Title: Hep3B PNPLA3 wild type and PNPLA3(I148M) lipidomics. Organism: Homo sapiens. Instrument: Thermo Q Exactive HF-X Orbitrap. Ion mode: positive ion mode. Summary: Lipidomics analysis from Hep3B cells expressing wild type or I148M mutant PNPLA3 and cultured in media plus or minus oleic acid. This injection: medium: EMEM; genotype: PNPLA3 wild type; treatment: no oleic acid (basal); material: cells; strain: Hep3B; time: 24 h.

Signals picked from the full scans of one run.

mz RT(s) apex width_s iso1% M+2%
978.8107 1175 6.8e5 7 - -
597.4873 1176 1.1e6 5 - -
968.8825 1176 1.0e6 5 - -
512.3006 1176 7.3e5 13 - -
854.7292 1176 7.1e5 4 - -
1673.4621 1177 2.4e6 7 106 -
1647.4438 1177 1.9e6 5 - -
934.7850 1178 6.5e6 6 71 22
841.6681 1178 5.7e6 16 64 26
1628.3971 1178 3.7e6 7 128 82
1655.4182 1178 2.7e6 13 - -
214.4242 1178 2.2e6 17 - -
932.8633 1178 1.1e6 11 - -
603.5343 1179 3.6e6 7 43 -
699.6032 1179 3.2e6 79 58 -
438.3787 1179 1.6e6 12 - -
814.9007 1179 1.6e6 9 - -
205.4364 1179 9.9e5 6 - -
1602.3795 1180 5.3e6 6 126 81
684.6110 1180 2.6e6 34 - -
687.6307 1180 2.3e6 172 - -
1618.3563 1180 1.4e6 4 108 -
1645.3781 1180 1.2e6 9 - -
840.5890 1180 1.1e6 10 - -
205.4319 1180 9.7e5 7 - -
239.1487 1180 6.5e5 11 - -
815.6525 1181 6.6e6 7 51 21
1576.3653 1181 5.3e6 6 109 76
837.7728 1181 1.8e6 8 - -
520.5086 1181 1.8e6 3 - -
205.1808 1181 1.5e6 11 - -
205.1860 1181 1.3e6 8 - -
584.4730 1181 1.3e6 22 - -
1000.8233 1181 1.3e6 9 - -
302.7927 1181 1.1e6 11 - -
384.3255 1181 1.0e6 79 - -
571.4641 1181 8.5e5 13 - -
204.0978 1181 7.6e5 15 - -
882.7543 1182 5.6e6 5 81 -
801.3102 1182 3.6e6 7 - -
788.2180 1182 3.3e6 7 - -
1550.3500 1182 3.3e6 3 94 51
827.6544 1182 2.7e6 9 53 -
825.7367 1182 2.1e6 5 - -
802.3265 1182 1.7e6 5 - -
789.2083 1182 1.7e6 6 - -
644.4939 1182 1.1e6 27 - -
1519.3823 1182 4.9e6 3 101 -
789.6371 1182 2.4e6 4 - -
985.8799 1183 2.5e6 130 - -
820.3116 1183 9.0e5 7 - -
946.7849 1184 4.6e6 6 - -
1656.4242 1184 2.3e6 10 - -
1654.4148 1184 1.9e6 15 - -
540.4471 1184 1.6e6 342 - -
960.8015 1184 1.3e6 12 - -
512.4158 1184 1.2e6 309 - -
573.4874 1185 6.7e6 9 39 -
1675.4748 1185 5.5e6 8 114 68
601.5185 1185 5.5e6 7 39 -
829.7274 1185 1.4e6 5 47 -
663.6396 1185 9.1e5 25 - -
211.6900 1185 7.7e5 9 - -
527.4351 1185 7.4e5 11 - -
952.7960 1186 2.5e6 5 49 -
888.8015 1186 2.5e6 10 - -
917.6995 1186 2.0e6 6 70 -
1751.5063 1186 2.0e6 4 95 -
1725.4905 1186 1.8e6 9 165 -
1699.4747 1186 1.8e6 15 119 -
1680.4301 1186 1.7e6 6 127 61
874.7272 1186 1.5e6 25 - -
839.5964 1186 1.5e6 13 - -
854.0026 1186 1.2e6 12 - -
1706.4424 1186 1.2e6 4 117 -
1435.0360 1186 1.2e6 14 107 -
565.5669 1186 9.4e5 10 - -
211.6848 1186 9.1e5 14 - -
723.5122 1186 6.7e5 9 - -
1266.1288 1186 5.7e5 8 - -
901.7257 1187 5.9e6 5 71 -
867.6840 1187 5.9e6 11 61 25
824.7519 1187 2.0e6 5 - -
1461.0514 1187 1.9e6 10 76 -
1673.4599 1187 1.1e6 4 - -
290.2688 1187 8.4e5 12 - -
637.6239 1187 8.1e5 8 - -
929.7502 1187 8.0e5 4 - -
1456.0237 1187 7.1e5 4 - -
902.7796 1188 6.9e6 11 56 -
875.7099 1188 3.2e6 5 80 -
1250.1358 1188 2.8e6 4 96 49
668.6166 1188 2.3e6 50 - -
597.4876 1188 9.5e5 5 - -
969.8859 1188 7.4e5 11 - -
1024.8321 1189 5.0e6 5 69 -
1267.1608 1189 2.6e6 6 85 58
891.6829 1189 1.5e6 4 - -
1612.4499 1189 1.0e6 13 - -
271.1515 1189 6.9e5 7 - -
958.8796 1189 6.9e5 5 - -
313.1431 1189 5.6e5 7 - -
986.8174 1189 6.8e5 5 - -
419.3153 1190 1.3e6 26 - -
816.7032 1190 6.7e5 6 - -
468.3895 1190 6.2e5 11 - -
839.7888 1190 5.9e5 5 - -
1487.0675 1190 5.8e5 5 - -
1708.4513 1190 5.5e5 5 - -
787.6776 1191 1.9e6 5 47 -
955.8134 1191 1.5e6 6 - -
915.7410 1191 1.2e6 9 73 -
1611.4432 1191 8.3e5 13 - -
234.0971 1191 7.4e5 9 - -
893.6997 1192 3.9e6 11 48 -
889.7260 1192 1.6e6 4 78 -
872.8697 1192 1.2e6 4 - -
688.5206 1192 1.1e6 20 - -
217.1046 1192 9.9e5 9 - -
1027.9112 1192 9.0e5 11 - -
803.6523 1192 6.8e5 4 - -
679.6349 1192 6.5e5 11 - -
970.8388 1192 6.2e5 9 - -
483.4085 1192 5.6e5 6 - -
863.7098 1192 5.6e5 4 - -
928.7966 1193 3.4e6 18 87 25
512.3003 1193 6.4e5 11 - -
599.5030 1194 2.2e6 9 41 -
855.7434 1194 1.2e6 7 - -
961.8050 1194 8.8e5 11 - -
918.8052 1194 7.7e5 4 - -
1449.0516 1195 6.0e6 15 82 44
953.7569 1195 4.2e6 5 64 32
916.7945 1195 2.8e6 6 - -
1476.0717 1195 2.7e6 17 - -
969.7306 1195 1.9e6 5 67 -
1406.0125 1195 1.9e6 6 91 -
1004.8283 1195 1.6e6 6 68 -
1397.0212 1195 1.3e6 14 90 -
1433.0289 1195 1.0e6 13 - -
1427.9915 1195 9.8e5 11 - -
589.5189 1196 5.5e6 5 38 -
855.6844 1196 3.5e6 11 64 25
1678.4938 1196 3.1e6 6 55 -
1663.4748 1196 2.5e6 10 - -
952.8120 1196 2.3e6 4 - -
1637.4603 1196 1.7e6 9 107 59
964.9092 1196 1.4e6 27 - -
394.3523 1196 9.1e5 16 - -
537.5353 1196 8.4e5 18 - -
571.4614 1196 6.6e5 6 - -
535.4717 1197 7.4e6 7 44 -
890.7784 1197 5.1e6 10 49 24
978.8110 1197 4.6e6 5 77 -
815.7817 1197 3.6e6 4 46 -
1651.4735 1197 3.5e6 5 122 73
1739.5061 1197 3.1e6 6 135 98
1765.5229 1197 1.9e6 6 112 93
827.7467 1197 1.3e6 6 - -
931.0359 1197 1.3e6 4 - -
1631.4190 1197 1.3e6 4 - -
649.5188 1197 1.2e6 4 - -
841.8510 1197 1.2e6 7 - -
1777.5234 1197 1.1e6 8 150 -
932.0533 1197 1.0e6 5 - -
208.6899 1197 8.2e5 5 - -
208.6849 1197 7.5e5 5 - -
202.1807 1197 7.4e5 9 - -
523.4719 1197 6.0e6 6 34 -
561.4876 1197 5.3e6 9 31 -
943.7156 1197 5.2e6 5 53 -
864.7644 1197 4.8e6 7 59 31
1625.4597 1197 3.9e6 5 115 65
1713.4922 1197 3.8e6 4 115 93
1689.4893 1197 2.9e6 8 114 68
1599.4447 1197 2.7e6 4 116 80
829.6672 1197 2.7e6 8 63 -
214.4203 1197 2.4e6 16 - -
1828.5425 1197 1.8e6 4 - -
658.5958 1197 1.6e6 93 38 -
282.2789 1197 1.4e6 23 - -
1432.0259 1197 1.1e6 14 - -
815.5051 1197 1.1e6 4 - -
1721.4634 1197 1.1e6 8 - -
1745.4634 1197 1.0e6 5 - -
802.0561 1197 9.3e5 4 - -
1668.4303 1197 9.2e5 11 80 -
674.6190 1197 8.8e5 5 - -
230.6982 1197 8.3e5 4 - -
1428.9963 1197 8.1e5 11 - -
986.8858 1197 8.0e5 13 - -
875.7304 1197 7.4e5 11 - -
285.2422 1197 7.3e5 18 - -
681.5960 1197 7.3e5 23 - -
420.3321 1197 6.6e5 14 - -
509.4563 1198 5.2e6 5 38 -
1664.4778 1198 2.9e6 9 68 31
718.6461 1198 2.4e6 134 61 -
623.5028 1198 2.3e6 6 52 -
683.6564 1198 2.2e6 77 - -
1687.4754 1198 2.1e6 4 - -
1574.4336 1198 1.6e6 4 - -
1802.5248 1198 1.4e6 4 114 69
1752.5109 1198 1.3e6 6 - -
968.8832 1198 1.3e6 23 - -
686.6574 1198 9.6e5 11 - -
714.6584 1198 6.8e5 13 - -
330.2636 1198 6.2e5 8 - -
551.5036 1199 5.9e6 8 - -
917.6985 1199 4.1e6 4 69 -
537.4877 1199 3.7e6 6 42 -
787.6785 1199 3.0e6 4 56 -
953.8017 1199 2.1e6 4 - -
704.6299 1199 1.4e6 237 - -
1477.0749 1199 1.4e6 16 - -
1694.4418 1199 1.1e6 4 111 -
218.2113 1199 8.7e5 19 - -
839.7503 1199 8.2e5 10 - -
683.6084 1200 4.9e6 144 - -
962.8164 1200 3.3e6 9 91 76
725.6876 1200 1.5e6 33 - -
868.6871 1200 1.1e6 5 - -
746.6586 1201 3.3e6 35 - -
644.4945 1201 9.4e5 8 - -
761.5881 1201 8.2e5 7 - -
891.7402 1202 3.2e6 7 73 -
759.6731 1202 2.1e6 26 - -
587.5030 1202 1.8e6 4 - -
942.8114 1202 1.1e6 7 78 -
732.5503 1202 1.1e6 24 - -
941.7564 1202 6.9e5 4 - -
679.6342 1202 6.2e5 6 - -
602.5222 1202 6.0e5 4 - -
865.7258 1203 7.5e6 5 59 20
825.6950 1203 3.0e6 5 54 -
881.6996 1203 2.4e6 6 65 -
724.6045 1203 2.2e6 28 - -
917.7990 1203 1.9e6 13 39 -
482.4051 1203 1.5e6 370 - -
903.8201 1203 1.0e6 5 - -
907.7159 1203 9.4e5 4 - -
915.7424 1203 7.4e5 5 - -
948.7469 1203 5.6e5 4 - -
955.7709 1204 4.4e6 5 74 24
971.7453 1204 1.6e6 5 75 -
1006.8434 1204 1.6e6 5 - -
1027.9108 1204 1.1e6 7 - -
841.6686 1204 8.8e5 4 - -
1024.8329 1204 8.4e5 4 - -
352.2456 1204 8.4e5 8 - -
730.6616 1204 1.2e6 25 - -
1768.5412 1204 1.1e6 8 - -
369.3515 1205 3.3e6 5 33 -
758.6441 1205 2.2e6 4 - -
760.6738 1205 1.0e6 9 - -
271.1513 1205 9.5e5 6 - -
1472.0407 1205 9.4e5 7 - -
908.7787 1205 7.3e5 4 - -
234.0970 1205 7.0e5 9 - -
945.7306 1206 5.0e6 6 67 37
980.8261 1206 4.9e6 6 64 -
966.8472 1206 1.9e6 4 - -
965.8294 1206 1.6e6 12 - -
878.7807 1206 1.4e6 4 - -
747.6628 1206 1.0e6 24 - -
989.8344 1206 8.2e5 5 - -
313.1429 1206 7.5e5 6 - -
1859.5842 1206 6.9e5 4 - -
290.2688 1206 5.7e5 8 - -
919.7152 1207 5.7e6 4 73 32
1779.5380 1207 4.4e6 4 115 -
1805.5543 1207 3.9e6 4 112 85
625.5187 1207 3.3e6 6 49 -
940.8311 1207 2.5e6 4 70 -
1831.5699 1207 1.9e6 4 139 72
939.8122 1207 1.8e6 11 - -
916.6329 1207 1.4e6 4 - -
231.1962 1207 7.4e5 4 - -
599.5026 1208 3.3e6 6 56 -
907.7745 1208 1.3e6 6 - -
224.6922 1208 9.5e5 4 - -
224.6982 1208 8.5e5 4 - -
930.8105 1209 6.2e6 4 79 -
895.7148 1209 3.8e6 3 - -
855.7339 1210 3.8e6 8 - -
214.4235 1210 3.7e6 5 - -
702.5372 1210 1.9e6 3 - -
1703.5065 1211 5.8e6 4 107 -
856.8106 1211 5.4e6 3 54 -
875.6889 1211 3.8e6 3 - -
885.8234 1211 2.6e6 5 - -
569.5401 1211 2.6e6 5 - -
302.7897 1211 2.2e6 11 - -
218.6979 1211 2.1e6 3 - -
882.3998 1211 2.0e6 4 - -
856.0517 1212 4.0e6 5 - -
841.5809 1212 3.7e6 6 - -
212.1884 1212 2.9e6 9 - -
212.4395 1212 2.3e6 8 - -
1658.4439 1213 5.5e6 8 119 -
831.7401 1213 2.6e6 12 - -
212.1941 1213 2.3e6 12 - -
205.6901 1213 2.2e6 7 - -
214.4201 1214 5.8e6 9 - -
879.7852 1214 3.6e6 11 46 -
1632.4300 1214 3.4e6 6 152 -
205.9407 1214 1.3e6 9 - -
1684.4613 1216 4.2e6 13 - -
1607.4190 1216 3.3e6 4 - -
910.7862 1216 3.0e6 7 - -
967.8810 1216 1.9e6 21 - -
313.3210 1216 1.8e6 24 - -
205.9359 1216 1.6e6 4 - -
853.7684 1216 1.5e6 6 - -
1660.4493 1217 2.8e6 6 - -
521.4564 1217 2.0e6 5 - -
218.6924 1217 1.6e6 7 - -
875.6890 1218 3.8e6 5 - -
843.6848 1218 3.0e6 9 - -
857.7579 1218 2.6e6 9 - -
1781.5547 1218 2.6e6 4 94 -
875.8688 1218 2.6e6 7 - -
218.6983 1218 1.8e6 5 - -
218.9434 1218 1.5e6 5 - -
218.9488 1218 1.2e6 5 - -
1757.5520 1218 7.2e6 10 89 -
931.8127 1218 5.0e6 7 30 -
875.8892 1218 3.9e6 5 - -
1736.4965 1218 2.2e6 5 94 -
658.5098 1218 1.8e6 22 - -
575.5289 1218 1.4e6 6 - -
964.8323 1219 6.6e6 10 62 27
985.8818 1219 2.5e6 24 - -
666.6012 1219 2.4e6 21 - -
929.7580 1219 2.1e6 4 - -
512.4153 1219 1.4e6 5 - -
669.6260 1219 1.3e6 7 - -
895.7155 1220 5.0e6 9 57 -
869.6993 1220 4.7e6 7 68 -
1710.4720 1220 2.7e6 6 - -
906.8060 1220 1.9e6 6 - -
1641.4914 1220 1.7e6 5 92 82
664.4567 1220 1.3e6 19 - -
584.4732 1220 1.2e6 7 - -
556.4418 1220 1.0e6 18 - -
930.8094 1221 6.6e6 10 - -
1451.0640 1221 1.0e6 5 - -
1002.8480 1222 5.2e6 6 - -
1667.5075 1222 3.8e6 10 127 77
1695.5297 1222 3.0e6 14 - -
1004.8555 1222 1.7e6 5 - -
1809.5850 1222 1.1e6 5 104 -
956.8264 1223 4.5e6 6 81 -
627.5340 1223 3.5e6 5 47 -
921.7307 1223 3.3e6 6 75 -
1783.5660 1223 3.0e6 12 119 81
883.7727 1223 2.1e6 5 53 -
1026.8469 1223 1.8e6 4 - -
835.7571 1223 1.6e6 7 - -
760.5830 1223 1.3e6 10 - -
704.6299 1223 1.3e6 17 - -
990.8493 1224 1.7e6 11 - -
658.5957 1224 1.6e6 21 - -
816.7115 1224 1.3e6 4 - -
747.6614 1224 1.1e6 5 - -
628.4995 1224 8.3e5 7 - -
1719.5386 1226 7.4e6 9 127 68
1745.5544 1226 6.4e6 10 128 90
944.8258 1226 6.0e6 4 49 19
1759.5630 1226 5.5e6 13 78 47
1693.5214 1226 4.6e6 12 119 -
1771.5695 1226 3.3e6 13 142 90
909.7300 1226 2.8e6 4 80 -
1699.4834 1226 1.4e6 12 - -
713.6543 1226 1.0e6 18 - -
870.2415 1227 3.0e6 4 - -
855.4254 1227 2.7e6 5 - -
617.5497 1227 2.5e6 4 39 -
369.3512 1227 1.9e6 6 - -
1739.5153 1227 1.9e6 3 - -
719.6489 1227 1.6e6 17 - -
215.6982 1227 1.1e6 6 - -
883.7147 1227 6.9e6 5 70 25
905.8340 1227 3.1e6 5 - -
1028.8645 1227 3.0e6 7 87 -
1712.4924 1227 2.9e6 4 142 68
1696.5337 1227 1.7e6 14 - -
1729.4701 1227 1.6e6 3 - -
1725.4982 1227 1.6e6 9 - -
215.6923 1227 1.4e6 6 - -
204.0978 1227 7.8e5 16 - -
1686.4755 1228 3.3e6 4 145 68
991.8516 1228 1.5e6 12 - -
1796.5726 1228 1.4e6 5 - -
1751.5136 1228 1.3e6 10 - -
246.2424 1228 1.1e6 12 - -
209.1939 1228 1.1e6 5 - -
209.4446 1228 8.4e5 3 - -
591.5341 1229 5.5e6 6 39 -
683.6568 1229 2.2e6 23 - -
